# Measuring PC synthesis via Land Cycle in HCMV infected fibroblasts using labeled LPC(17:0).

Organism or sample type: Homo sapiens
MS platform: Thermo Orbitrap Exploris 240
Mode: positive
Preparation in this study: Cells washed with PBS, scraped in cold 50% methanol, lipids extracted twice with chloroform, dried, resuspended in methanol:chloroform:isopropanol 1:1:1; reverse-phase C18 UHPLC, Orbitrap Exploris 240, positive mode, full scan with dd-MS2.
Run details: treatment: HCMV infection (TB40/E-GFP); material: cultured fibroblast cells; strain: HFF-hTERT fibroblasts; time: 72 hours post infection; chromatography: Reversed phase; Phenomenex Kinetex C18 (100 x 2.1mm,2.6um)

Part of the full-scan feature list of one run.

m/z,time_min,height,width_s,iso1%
1318.220,1.47,6.7e4,15,-
754.706,1.47,6.7e4,14,-
1274.337,1.47,6.6e4,9,-
494.646,1.47,6.5e4,16,-
1061.843,1.47,6.5e4,7,-
1068.796,1.47,6.3e4,4,-
806.502,1.47,6.2e4,14,-
1282.326,1.47,6.2e4,16,-
335.106,1.48,2.9e5,16,-
606.569,1.48,2.8e5,21,-
838.403,1.48,2.3e5,17,43
1303.109,1.48,2.3e5,14,-
896.361,1.48,2.2e5,17,-
488.655,1.48,2.1e5,29,-
1314.055,1.48,1.8e5,12,-
1307.103,1.48,1.7e5,14,-
1295.195,1.48,1.7e5,16,-
1291.201,1.48,1.4e5,14,-
1132.190,1.48,1.3e5,11,-
1074.232,1.48,1.2e5,12,-
951.879,1.48,1.1e5,7,48
865.421,1.48,1.1e5,7,-
1302.074,1.48,1.1e5,15,-
1281.290,1.48,1.0e5,11,-
355.063,1.48,9.5e4,15,-
809.424,1.48,9.5e4,14,-
871.376,1.48,9.3e4,8,-
1276.334,1.48,9.2e4,7,-
693.544,1.48,9.1e4,30,-
951.361,1.48,9.0e4,15,-
783.477,1.48,8.9e4,21,-
691.546,1.48,8.8e4,25,-
1130.193,1.48,8.1e4,14,-
1339.077,1.48,7.8e4,28,-
1069.276,1.48,7.6e4,9,-
1297.118,1.48,7.5e4,11,-
796.591,1.48,7.2e4,13,-
773.566,1.48,7.1e4,5,-
459.713,1.48,7.1e4,27,-
1325.172,1.48,7.1e4,15,-
1321.178,1.48,7.0e4,9,-
1279.293,1.48,6.9e4,17,-
1315.262,1.48,6.8e4,14,-
1327.170,1.48,6.8e4,14,-
792.597,1.48,6.5e4,19,-
1022.264,1.48,6.2e4,17,-
812.419,1.50,2.1e5,9,-
1014.276,1.50,1.9e5,16,-
902.352,1.50,1.9e5,16,-
809.460,1.50,1.8e5,21,-
1302.146,1.50,1.6e5,10,-
964.305,1.50,1.2e5,9,-
631.591,1.50,9.8e4,12,-
1289.204,1.50,9.4e4,14,-
1362.029,1.50,8.4e4,7,-
694.505,1.50,8.1e4,6,-
1287.282,1.50,8.0e4,12,-
457.716,1.50,7.5e4,27,-
1136.184,1.50,7.5e4,8,-
987.293,1.50,7.2e4,12,-
846.391,1.50,7.1e4,15,-
696.502,1.50,6.8e4,10,-
843.395,1.50,6.8e4,8,-
1071.274,1.50,6.6e4,5,-
947.405,1.50,6.6e4,6,-
1299.189,1.50,6.5e4,15,-
1366.023,1.51,1.5e5,11,-
723.485,1.51,1.4e5,12,-
1368.019,1.51,1.3e5,13,-
1304.143,1.51,1.1e5,7,-
1337.080,1.51,1.0e5,20,-
755.668,1.51,1.0e5,13,-
790.473,1.51,1.0e5,16,-
802.508,1.51,9.5e4,28,-
755.459,1.51,9.5e4,9,-
950.881,1.51,9.3e4,12,-
573.633,1.51,9.2e4,23,-
987.330,1.51,9.0e4,16,-
869.415,1.51,9.0e4,9,-
981.339,1.51,8.5e4,25,-
1309.100,1.51,8.0e4,15,-
370.741,1.51,6.9e4,29,-
564.359,1.51,6.5e4,27,-
1070.238,1.51,6.4e4,13,-
1305.106,1.52,2.6e5,12,-
546.614,1.52,1.8e5,13,-
776.525,1.52,1.5e5,16,-
983.336,1.52,1.3e5,18,-
1297.191,1.52,1.2e5,11,-
1328.130,1.52,1.1e5,11,-
870.377,1.52,8.7e4,14,-
927.374,1.52,8.4e4,16,-
388.254,1.52,8.1e4,14,-
720.489,1.52,7.8e4,16,-
520.333,1.52,7.5e4,16,-
897.397,1.52,7.1e4,4,-
1483.937,1.52,7.1e4,13,-
1320.217,1.52,6.7e4,21,-
399.757,1.52,6.4e4,23,-
520.169,1.54,1.8e5,21,37
